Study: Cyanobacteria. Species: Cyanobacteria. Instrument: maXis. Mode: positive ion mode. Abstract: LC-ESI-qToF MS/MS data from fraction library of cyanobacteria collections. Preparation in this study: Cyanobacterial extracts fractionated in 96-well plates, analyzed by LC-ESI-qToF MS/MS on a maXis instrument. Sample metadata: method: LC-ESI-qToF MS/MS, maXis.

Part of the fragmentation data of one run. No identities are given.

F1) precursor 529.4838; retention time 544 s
372.3604 [100], 254.1449 [95], 526.2971 [95], 476.6706 [84], 397.8298 [80], 305.1306 [77], 215.1023 [75], 288.1141 [75], 327.9358 [75], 227.9542 [72], 514.8039 [72], 265.9620 [70], 230.0077 [69], 473.3135 [67], 143.0905 [66], 527.2955 [66], 527.3337 [66], 321.1360 [64], 526.2574 [62], 209.9276 [59], 527.3807 [41]

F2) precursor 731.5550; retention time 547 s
728.4677 [100], 728.5493 [75], 420.2183 [52], 274.1396 [48], 466.5547 [48], 556.2142 [48], 309.2527 [47], 184.0988 [45], 555.2995 [45], 227.9751 [44], 236.0734 [43], 430.9051 [43], 639.2641 [42], 446.8760 [41], 158.9624 [39], 259.9476 [39], 364.9548 [39], 544.7810 [39], 665.4050 [39], 501.2463 [38], 727.4478 [38], 142.0593 [37], 337.2214 [37], 454.9886 [37], 552.8687 [37], 700.1177 [37], 127.0352 [36], 388.8520 [36], 530.1994 [36], 509.2836 [35], 661.4919 [35], 729.4469 [35], 170.0912 [34], 376.3318 [34], 397.3338 [34], 692.3577 [34]

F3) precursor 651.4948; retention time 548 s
615.4185 [100], 616.4297 [32], 651.4908 [28], 649.4429 [26], 648.4894 [22], 507.3717 [17], 221.1527 [16], 618.3425 [16], 264.1377 [15], 598.4464 [15], 74.0110 [15], 453.3807 [15], 462.3644 [15], 545.6862 [15], 252.8803 [14], 292.0141 [14], 242.8407 [13], 290.9271 [13], 443.8938 [13], 603.4706 [13], 625.7220 [13], 445.8202 [13], 474.4957 [12], 612.3307 [12], 634.5328 [12], 260.2328 [12], 396.3620 [12], 613.3947 [12], 617.4244 [12], 647.4738 [12], 570.2714 [12], 447.9085 [11], 649.3740 [10], 582.3215 [9], 226.9524 [8]

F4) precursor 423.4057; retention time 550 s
90.9842 [100], 243.2161 [100], 295.1960 [98], 239.1495 [93], 97.9728 [87], 303.8836 [87], 386.1918 [82], 173.1145 [80], 421.2144 [80], 335.1924 [76], 261.0005 [74], 251.8656 [72], 352.1482 [72], 158.9622 [67], 359.2030 [67], 420.2055 [65]

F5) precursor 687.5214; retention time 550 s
683.4330 [100], 398.1467 [44], 684.4424 [35], 199.0980 [34], 685.4329 [34], 565.2789 [33], 352.8991 [32], 574.9376 [32], 183.1036 [31], 235.0287 [31], 243.9365 [30], 271.0806 [30], 684.4995 [30], 127.0372 [29], 356.9213 [28], 643.3952 [28], 291.1851 [27], 132.9902 [26], 362.9235 [25], 485.8714 [25], 245.1002 [25], 430.9554 [25], 648.4776 [24], 226.9485 [23], 326.8768 [23], 544.8314 [23], 404.9129 [23], 511.2460 [23], 589.4414 [22]

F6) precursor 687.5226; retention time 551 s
684.4424 [100], 685.4283 [60], 329.1508 [52], 381.2963 [50], 350.9098 [50], 142.0663 [49], 262.9426 [49], 215.1225 [47], 477.4131 [47], 200.0989 [46], 511.2557 [46], 683.4628 [46], 235.9570 [43], 331.1683 [43], 382.2948 [43], 407.2467 [42], 199.0925 [41], 561.2980 [41], 281.0681 [39], 121.0651 [38], 141.0506 [38], 525.2941 [38], 243.1217 [37], 313.1803 [37], 685.3590 [37], 507.3271 [36], 215.0583 [35], 356.9327 [35], 487.2981 [35], 287.1486 [34], 674.4634 [34], 601.3096 [27]

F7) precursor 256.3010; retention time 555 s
238.2487 [100], 181.0925 [60], 159.9320 [53], 238.1812 [50], 175.1468 [47], 191.8210 [47], 239.2557 [45], 128.0574 [44], 187.0503 [42], 240.2708 [42], 185.8901 [41], 158.9571 [40], 219.0862 [37]

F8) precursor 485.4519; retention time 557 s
361.8517 [100], 319.2486 [98], 257.2787 [88], 289.9337 [86], 233.1839 [82], 416.9043 [82], 226.9486 [81], 250.1760 [79], 275.1121 [79], 360.2562 [79], 155.0901 [77], 387.8479 [74], 184.8905 [72], 379.9066 [72], 443.8061 [72], 346.1735 [65], 359.2206 [61], 482.5380 [61], 483.4715 [47]

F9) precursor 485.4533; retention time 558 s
482.2582 [100], 444.2586 [90], 156.9490 [83], 477.9565 [83], 483.1121 [83], 222.1362 [81], 453.7748 [81], 261.2224 [79], 483.5276 [79], 347.9102 [78], 483.2462 [78], 121.1000 [76], 266.9749 [74], 285.2163 [74], 254.2871 [72], 349.3421 [72], 349.9746 [72], 247.8774 [64], 347.1476 [64], 397.8013 [60], 406.7527 [60], 426.1981 [60], 482.2116 [60]

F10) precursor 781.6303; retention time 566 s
567.3144 [100], 495.2958 [58], 637.3888 [44], 609.3610 [41], 568.3234 [41], 623.3824 [32], 315.1011 [30], 781.6196 [28], 265.9656 [27], 579.3488 [27], 707.4386 [26], 677.3891 [24], 509.2894 [23], 666.4147 [23], 282.0938 [22], 225.1127 [22], 342.2791 [21], 541.3021 [21], 137.1351 [20], 413.2239 [20], 429.2148 [20], 586.2857 [20], 501.3346 [20], 580.3363 [20], 202.0523 [19], 385.1816 [19], 427.2260 [19], 430.9101 [19], 355.1198 [19], 465.4073 [19], 700.3789 [19], 264.9315 [18], 271.1961 [18], 716.2070 [18], 263.1564 [18], 320.2488 [18]

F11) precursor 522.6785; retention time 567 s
221.1328 [100], 520.5894 [100], 465.5402 [95], 281.1320 [87], 302.2111 [82], 514.7936 [82], 215.0532 [80], 509.4981 [80], 147.0769 [71], 265.1646 [71], 385.0394 [71], 455.2697 [71], 519.3544 [70], 520.7565 [70], 244.0927 [68], 485.7922 [68], 520.9109 [68], 142.9397 [64], 241.1453 [64], 399.1957 [64], 177.1098 [63], 433.1686 [63], 456.8360 [63], 519.4950 [63], 270.3221 [57], 503.3062 [54]

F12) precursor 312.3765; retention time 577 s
259.1775 [100], 253.2440 [85], 255.1697 [78], 229.0756 [76]

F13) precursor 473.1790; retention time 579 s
471.1045 [100], 172.1137 [15], 116.0515 [14], 265.9652 [10], 395.1792 [8], 471.3204 [7], 470.2626 [7], 470.3936 [7], 267.9703 [7], 471.1743 [6], 133.0894 [6], 122.0945 [6], 268.9745 [6], 194.9478 [6], 243.9456 [6], 271.0769 [6], 379.3429 [6], 471.5336 [6], 327.6750 [6], 431.2929 [6], 257.1569 [5], 471.2072 [5], 162.0505 [5], 336.9241 [5], 288.0364 [5]

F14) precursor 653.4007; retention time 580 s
504.2430 [100], 447.9063 [96], 352.8889 [91], 551.2613 [87], 342.2186 [81], 235.2085 [78], 620.4210 [73], 409.2269 [71], 421.2368 [71], 553.8993 [71], 650.4487 [69], 158.9640 [66], 300.9658 [64], 465.2313 [64], 635.2933 [64], 178.9942 [62], 466.2314 [62], 453.8743 [60], 458.2470 [60], 321.1666 [58], 586.4371 [58], 651.4706 [58], 519.2343 [57], 249.1380 [56], 345.0229 [56], 450.2869 [56], 510.3136 [56], 173.9850 [55], 283.2935 [55], 503.2405 [55], 561.2567 [55], 565.2285 [55], 634.8799 [55], 636.2776 [55], 449.2446 [53], 451.1952 [53]

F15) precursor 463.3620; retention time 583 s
371.9954 [100], 243.2930 [86], 397.2754 [86], 461.7841 [86], 214.2502 [84], 274.1909 [84], 389.2143 [84], 381.9781 [82], 461.1729 [82], 184.8902 [81], 461.3310 [77], 49.9661 [75], 385.2284 [72], 393.1971 [72], 394.2117 [72], 219.0828 [70], 309.0305 [68], 282.1220 [67], 97.0968 [65], 262.2484 [61], 378.8076 [61], 226.9625 [53]

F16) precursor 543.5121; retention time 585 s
336.9210 [100], 541.2778 [80], 185.1363 [53], 150.9743 [48], 199.1477 [43], 214.1568 [42], 264.9261 [42], 507.3094 [42], 287.1470 [40], 513.2785 [39], 427.3008 [38], 462.8745 [37], 540.8538 [37], 222.9101 [36], 416.3000 [36], 486.4116 [36], 256.2666 [35], 134.9987 [34], 377.1514 [34], 502.4955 [26]

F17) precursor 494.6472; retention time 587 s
226.9511 [100], 447.8353 [28], 336.2874 [26], 492.5530 [25], 142.0566 [24], 492.2896 [24], 349.1574 [23], 411.1919 [23], 463.2680 [21], 471.1082 [21], 453.7880 [20], 216.9728 [20], 312.3020 [20], 380.4078 [20], 436.3888 [20], 291.2614 [19], 429.3346 [19], 396.3669 [19], 489.8120 [19], 491.2991 [18], 158.9645 [18], 197.2262 [18], 242.2507 [17], 270.3159 [17], 285.0298 [17], 491.5370 [17], 227.2353 [17], 298.8145 [17]

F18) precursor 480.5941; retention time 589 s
158.9618 [100], 243.1559 [80], 102.1004 [63], 228.2319 [62], 129.1247 [60], 148.0836 [60], 395.1556 [60], 478.2286 [60], 283.3225 [58], 389.4489 [58], 156.1744 [56], 343.1295 [56], 171.1718 [52], 254.2826 [52], 413.2603 [52], 441.2979 [52], 383.2227 [51], 388.2914 [49], 111.1157 [48], 464.5151 [48], 274.2792 [47], 477.7392 [47], 478.4527 [47], 125.1336 [46], 315.1002 [46], 458.8715 [46], 474.2966 [44]

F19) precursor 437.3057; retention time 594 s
184.8890 [100], 136.1179 [87], 144.1062 [84], 371.1594 [80], 144.9865 [60], 173.0779 [60], 300.9585 [56], 183.0308 [54], 376.3023 [54], 221.1493 [52], 151.0650 [49], 291.0754 [48], 361.2746 [48], 434.2643 [48], 435.2623 [44], 329.2355 [35]

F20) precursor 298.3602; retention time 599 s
231.2871 [100], 228.9509 [86], 217.8556 [76], 281.1759 [74], 184.8922 [64], 211.1473 [61], 140.1066 [57], 258.2762 [54], 188.1068 [53], 276.2563 [51], 283.1848 [50]

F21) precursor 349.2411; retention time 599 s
158.9641 [100], 197.0750 [71], 269.0317 [70], 292.1853 [64], 169.9891 [62], 265.8882 [56], 347.1664 [52]

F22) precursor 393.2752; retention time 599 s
149.0200 [100], 133.0909 [59], 325.0562 [49], 245.0768 [48], 391.2213 [44], 350.3477 [42]

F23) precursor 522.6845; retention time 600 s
270.3161 [100], 184.8868 [63], 239.1202 [57], 520.3508 [53], 247.2120 [47], 488.3344 [44], 388.8478 [43], 271.3192 [42], 270.2766 [40], 222.9541 [39], 252.8792 [39], 110.1379 [38], 135.1140 [38], 285.2982 [38], 452.1992 [38], 456.8400 [38], 504.4453 [38], 320.8583 [37], 488.7786 [37], 190.0933 [36], 351.1638 [36], 520.3023 [36], 521.1805 [34], 268.3011 [33], 492.5558 [33], 455.0682 [32], 503.3002 [32]

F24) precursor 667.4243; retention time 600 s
566.2889 [100], 593.2697 [98], 503.2506 [91], 522.2908 [78], 549.2836 [78], 576.2811 [73], 465.2301 [66], 452.2225 [65], 575.2766 [60], 567.2842 [59], 521.2915 [55], 649.2978 [52], 421.2288 [45], 665.4015 [45], 565.2748 [44], 422.2411 [43], 594.2803 [42], 94.0773 [39], 551.2678 [39], 568.2999 [37], 665.4457 [37], 595.2867 [35], 521.2510 [34], 550.2996 [32], 599.4225 [32], 466.2270 [32], 522.3510 [32], 226.9485 [31], 548.2476 [31], 623.8299 [31], 523.3063 [29], 425.2087 [28], 493.2477 [28], 347.2484 [28], 300.1501 [27], 329.2490 [27]

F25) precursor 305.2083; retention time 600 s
284.9521 [100], 102.9242 [96], 232.8755 [90], 303.1291 [88], 149.0268 [82], 218.8906 [80], 236.9896 [78], 265.1555 [75], 303.1830 [73], 303.2849 [71]

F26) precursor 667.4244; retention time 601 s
576.2698 [100], 503.2460 [93], 465.2408 [92], 226.9503 [81], 566.2841 [73], 407.2293 [72], 593.2814 [71], 549.2820 [69], 521.2993 [65], 547.2643 [64], 421.2480 [62], 362.9253 [56], 577.2802 [56], 492.2102 [53], 504.2445 [53], 422.2446 [50], 567.2991 [47], 430.9202 [46], 602.5503 [43], 565.2826 [41], 492.2469 [40], 548.2705 [39], 476.2157 [36], 336.9515 [35], 508.2320 [35], 523.3034 [35], 549.8111 [35], 644.4028 [35], 197.9756 [35], 391.8199 [35], 584.3735 [35], 390.2067 [34], 493.2280 [33], 227.9600 [33], 624.2974 [33], 433.2432 [32]

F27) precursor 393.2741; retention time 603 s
158.9693 [100], 167.0381 [98], 151.0377 [93], 391.2797 [84], 131.0856 [81], 362.1856 [78], 149.0149 [76], 260.2313 [72], 391.1664 [71], 212.0709 [69], 391.2533 [65], 265.1461 [64], 332.3001 [62], 362.6932 [62], 377.3673 [62], 363.2505 [60]

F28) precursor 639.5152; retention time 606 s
553.2993 [100], 148.1149 [88], 200.0949 [88], 275.1198 [84], 373.2077 [83], 256.9641 [81], 507.4516 [81], 164.9254 [80], 518.0713 [78], 287.1476 [77], 437.1283 [72], 442.2811 [69], 227.9536 [64], 365.7763 [64], 389.1701 [64], 558.2505 [64], 230.9876 [63], 243.9349 [63], 558.4574 [63], 158.9616 [61], 226.9531 [61], 624.4264 [61], 173.0719 [59], 367.2391 [59], 637.3104 [59], 578.8358 [58], 622.4044 [58], 564.5160 [56], 637.5665 [56], 271.1572 [55], 357.0723 [55], 400.8234 [55], 431.9229 [55], 479.3838 [55], 586.5350 [55], 636.4517 [55]

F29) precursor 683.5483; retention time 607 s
226.9527 [100], 652.5044 [91], 129.9874 [87], 503.2915 [84], 615.2370 [75], 403.7926 [73], 482.2677 [71], 681.8545 [71], 583.5654 [70], 624.4810 [68], 681.9116 [68], 173.0824 [67], 469.9162 [67], 477.8558 [67], 681.5090 [67], 158.9628 [65], 414.8184 [65], 681.4338 [65], 166.9082 [63], 198.9566 [63], 494.4565 [63], 619.3551 [63], 502.4749 [62], 613.3353 [62], 218.0758 [60], 323.2506 [60], 343.2186 [60], 382.1128 [60], 265.9790 [59], 350.8580 [59], 481.0494 [59], 601.4077 [59], 408.1425 [56], 481.2720 [56], 547.8530 [56], 618.5015 [54]

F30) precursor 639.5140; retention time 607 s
226.9508 [100], 283.2617 [84], 569.3054 [72], 569.3212 [61], 233.1123 [55], 196.1710 [52], 273.0641 [49], 362.9353 [48], 571.3536 [44], 158.9615 [43], 197.9755 [43], 617.8951 [43], 636.4180 [43], 637.5162 [43], 301.9591 [41], 431.9146 [41], 537.3550 [41], 618.5581 [41], 429.3834 [40], 461.0599 [40], 607.8807 [39], 229.1465 [38], 574.3873 [38], 572.3291 [37], 572.4988 [34], 637.3926 [32]
